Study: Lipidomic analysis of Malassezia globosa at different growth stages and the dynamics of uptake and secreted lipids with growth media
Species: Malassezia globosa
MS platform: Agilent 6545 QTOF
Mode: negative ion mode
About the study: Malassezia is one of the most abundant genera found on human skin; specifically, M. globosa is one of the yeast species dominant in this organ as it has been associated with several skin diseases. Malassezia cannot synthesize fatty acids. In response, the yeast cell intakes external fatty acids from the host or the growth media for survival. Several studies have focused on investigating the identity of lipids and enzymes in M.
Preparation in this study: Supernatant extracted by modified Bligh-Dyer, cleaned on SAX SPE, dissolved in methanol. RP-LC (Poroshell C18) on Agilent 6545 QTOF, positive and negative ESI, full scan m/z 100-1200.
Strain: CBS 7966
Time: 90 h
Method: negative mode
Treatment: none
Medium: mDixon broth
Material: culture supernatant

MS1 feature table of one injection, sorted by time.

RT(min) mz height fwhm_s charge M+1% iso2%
22.10 233.009 2.5e3 8 - - -
22.10 115.001 2.1e3 2 - - -
22.10 412.311 1.2e3 2 - - -
22.11 416.324 2.0e3 7 - - -
22.11 129.021 1.2e3 5 - - -
22.11 769.622 1.3e3 14 1 72 33
22.12 105.017 2.7e3 7 - - -
22.13 190.019 1.4e3 2 - - -
22.13 461.330 1.3e3 4 - - -
22.15 415.307 1.5e3 2 - - -
22.16 174.007 1.5e3 2 - - -
22.17 1057.225 1.0e3 6 - - -
22.17 312.173 1.0e3 8 - - -
22.17 248.962 1.0e3 6 - - -
22.24 157.010 1.2e3 6 - - -
22.24 116.025 1.1e3 2 - - -
22.24 461.330 9.8e2 8 - - -
22.26 415.315 1.5e3 8 - - -
22.26 146.012 1.5e3 2 - - -
22.26 501.308 1.1e3 19 - - -
22.28 231.013 1.0e3 1 - - -
22.29 118.000 9.4e2 5 - - -
22.32 234.026 1.1e3 16 - - -
22.36 157.013 1.2e3 17 - - -
22.38 248.960 9.4e2 4 - - -
22.39 415.319 1.5e3 3 - - -
22.39 339.328 9.8e2 16 - - -
22.39 1720.364 9.6e2 5 - - -
22.40 1601.374 1.8e3 5 1 145 -
22.40 139.007 1.3e3 4 - - -
22.41 1715.369 2.1e3 4 1 102 105
22.41 513.328 1.2e3 27 - - -
22.41 297.154 1.1e3 8 - - -
22.41 371.067 1.0e3 5 - - -
22.41 297.048 1.8e3 6 1 31 -
22.43 217.052 1.1e3 2 - - -
22.44 490.317 1.1e3 15 - - -
22.44 118.996 1.0e3 20 - - -
22.45 191.016 1.3e3 2 - - -
22.45 115.002 1.2e3 4 - - -
22.45 559.332 9.8e2 4 - - -
22.45 462.314 1.2e3 17 - - -
22.47 104.000 1.2e3 3 - - -
22.47 175.873 1.1e3 10 - - -
22.48 175.004 1.6e3 14 - - -
22.48 112.007 1.7e3 2 - - -
22.51 514.326 2.7e3 26 - - -
22.53 429.304 1.5e3 13 - - -
22.54 265.148 1.3e3 11 - - -
22.54 190.019 1.1e3 17 - - -
22.54 1027.867 9.4e2 15 - - -
22.55 204.018 1.2e3 5 - - -
22.55 143.901 2.0e3 7 - - -
22.57 532.318 1.0e3 8 - - -
22.58 337.207 2.3e3 12 - - -
22.59 531.318 1.8e3 27 - - -
22.61 825.630 1.1e3 24 1 39 -
22.62 415.311 2.1e3 5 - - -
22.62 516.325 1.7e3 30 - - -
22.62 104.997 1.7e3 6 - - -
22.67 203.016 1.2e3 10 - - -
22.67 1917.481 1.0e3 4 1 49 53
22.68 1094.233 1.2e3 4 1 58 -
22.68 144.052 2.1e3 4 - - -
22.68 134.894 1.9e3 17 - - -
22.69 105.017 2.4e3 11 - - -
22.69 1604.374 2.1e3 5 1 76 53
22.69 261.005 1.7e3 6 - - -
22.69 149.010 1.5e3 5 - - -
22.69 502.365 1.3e3 8 - - -
22.69 265.052 1.3e3 5 - - -
22.69 201.056 1.1e3 10 - - -
22.69 1834.482 9.8e2 3 1 109 83
22.69 191.001 1.7e3 7 - - -
22.69 418.326 1.6e3 8 - - -
22.69 1529.353 1.1e3 7 - - -
22.69 177.001 1.0e3 5 - - -
22.70 232.013 1.8e3 11 - - -
22.70 509.318 1.8e3 7 - - -
22.70 487.361 1.8e3 9 1 47 -
22.70 1601.373 1.5e3 6 - - -
22.70 1819.437 1.5e3 4 1 143 -
22.70 305.048 1.4e3 5 - - -
22.70 203.000 1.3e3 4 - - -
22.70 500.366 2.2e3 8 - - -
22.70 104.021 1.4e3 6 - - -
22.70 260.007 1.4e3 7 - - -
22.70 304.052 1.4e3 6 - - -
22.70 444.322 1.3e3 13 - - -
22.70 543.445 1.1e3 4 - - -
22.70 567.381 1.1e3 8 - - -
22.71 145.049 2.7e3 8 - - -
22.71 115.002 2.3e3 5 - - -
22.71 114.005 1.4e3 6 - - -
22.71 607.461 1.4e3 6 - - -
22.71 1823.435 1.3e3 5 1 69 57
22.71 200.060 1.2e3 5 - - -
22.71 1531.351 1.2e3 5 1 62 -
22.71 783.564 1.0e3 8 - - -
22.71 319.102 1.0e3 4 - - -
